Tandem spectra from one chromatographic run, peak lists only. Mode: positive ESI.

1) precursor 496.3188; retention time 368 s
99.081:427 105.075:583 137.060:541 149.101:510 176.022:447 176.070:489 199.114:416 211.063:531 221.154:510 225.023:447 233.100:500 264.160:437 275.184:479 289.132:687 306.134:469 326.163:416 339.143:437 352.257:562 365.198:489 372.177:791 373.189:416 382.196:520 398.186:968 424.210:999 425.211:447 478.252:895 479.261:489 481.269:520

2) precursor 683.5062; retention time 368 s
128.959:394 207.102:431 226.948:394 235.094:385 246.111:330 259.108:421 278.933:504 283.093:531 288.157:412 303.050:412 320.179:376 327.188:449 349.202:403 360.124:449 360.158:394 361.233:385 367.230:696 371.174:999 414.298:403 447.243:559 482.833:367 542.311:348 571.134:357 587.643:367 598.337:339 629.341:449 663.423:403 668.996:339

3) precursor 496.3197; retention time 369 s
116.996:188 136.049:184 167.009:228 232.089:237 234.079:269 239.092:184 244.092:228 247.151:204 289.128:999 297.242:184 299.180:188 301.134:179 321.111:188 367.734:224 369.186:338 369.244:228 372.175:269 373.182:196 381.202:184 381.233:216 396.214:200 424.209:583 425.206:232 426.233:200 478.253:685 479.269:257 494.256:232 494.519:200

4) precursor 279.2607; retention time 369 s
96.077:117 97.100:90 109.099:108 111.085:154 121.103:112 123.113:121 129.092:96 142.017:98 149.022:999 149.130:137 150.026:99 151.109:83 153.159:108 158.960:89 167.142:92 175.144:107 197.984:96 214.914:90 217.158:81 219.117:83 221.240:94 245.224:199 257.007:81 257.109:143 263.239:101 275.127:92 277.140:130 277.175:99

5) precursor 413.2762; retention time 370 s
138.101:71 139.043:63 143.105:73 147.120:73 149.106:73 150.096:65 153.058:73 159.131:89 179.108:84 192.024:79 239.097:131 270.196:73 271.096:74 271.201:68 280.234:76 283.107:107 301.142:139 302.157:65 312.130:65 319.230:90 337.235:999 338.237:168 352.231:85 353.195:73 367.189:68 371.203:73 373.188:65 411.092:210

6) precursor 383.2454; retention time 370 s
95.086:822 129.069:709 150.982:774 162.012:742 162.124:677 189.099:999 189.208:693 203.174:693 212.090:822 217.051:822 221.148:758 226.167:693 228.101:822 228.153:693 246.810:742 249.915:677 255.167:677 278.076:758 301.142:902 307.255:693 309.673:661 327.136:709 335.189:790 344.269:709 353.207:725 359.361:725 364.194:774 381.205:999

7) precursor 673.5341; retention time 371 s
121.840:68 133.094:77 170.044:79 189.129:91 191.065:171 216.106:260 231.098:75 235.133:102 245.116:159 257.105:119 258.118:124 263.171:69 271.119:68 293.139:68 311.213:81 337.230:281 338.241:80 341.204:94 353.211:68 359.217:999 360.218:472 361.230:356 363.251:86 367.833:75 383.204:110 385.245:81 401.260:88 547.320:69

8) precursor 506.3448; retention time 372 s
148.074:30 182.124:34 195.861:31 213.039:31 216.133:66 235.165:132 236.165:58 239.165:31 250.174:32 253.105:51 330.201:98 331.209:43 337.225:62 344.216:56 352.226:37 358.204:35 365.855:47 367.224:45 368.228:34 416.207:32 424.212:999 425.213:254 426.212:108 427.247:62 440.013:36 489.874:32 503.121:35

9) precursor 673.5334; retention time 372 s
116.992:53 119.086:59 191.069:56 194.125:57 206.938:61 213.806:67 215.112:51 216.110:72 219.960:51 223.126:75 235.128:71 257.112:173 285.080:53 286.150:57 310.199:55 319.118:57 335.192:53 337.234:84 341.206:175 343.222:60 359.216:999 360.219:165 361.230:170 362.232:74 363.244:98 472.149:70 529.312:50 658.899:62

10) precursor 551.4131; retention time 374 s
140.072:488 155.080:488 183.138:454 188.066:477 222.037:466 226.096:466 235.135:999 257.107:636 271.152:466 273.102:488 290.122:556 292.110:454 294.101:466 295.150:624 299.094:477 303.137:727 425.223:863 439.242:477 452.002:454 465.240:681 467.152:534 468.237:466 468.306:545 479.254:522 493.268:511 536.373:466 537.369:613 549.306:556

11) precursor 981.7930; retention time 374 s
239.093:299 257.105:426 269.120:72 275.116:297 276.112:73 335.187:378 336.191:81 351.181:92 353.198:630 354.207:95 357.197:59 359.215:137 369.193:105 370.089:70 371.209:438 372.217:132 376.227:62 383.198:60 439.236:142 440.244:101 451.243:91 479.263:66 535.330:215 536.335:140 631.426:118 667.443:999 668.447:216 673.460:138

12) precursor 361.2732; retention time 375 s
142.081:176 147.118:169 159.078:180 165.086:169 185.081:176 187.077:192 206.101:345 213.042:169 221.172:293 232.098:210 232.142:364 233.145:267 234.170:169 245.109:270 257.113:800 262.174:315 273.150:192 277.158:188 286.322:169 319.225:192 322.308:176 341.206:815 342.205:184 343.223:218 345.261:176 355.229:195 356.265:176 359.220:999

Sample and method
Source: Cyanobacteria
MS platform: maXis
Preparation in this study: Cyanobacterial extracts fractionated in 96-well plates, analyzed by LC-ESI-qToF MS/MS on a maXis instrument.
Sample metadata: method: LC-ESI-qToF MS/MS, maXis
Data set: Cyanobacteria
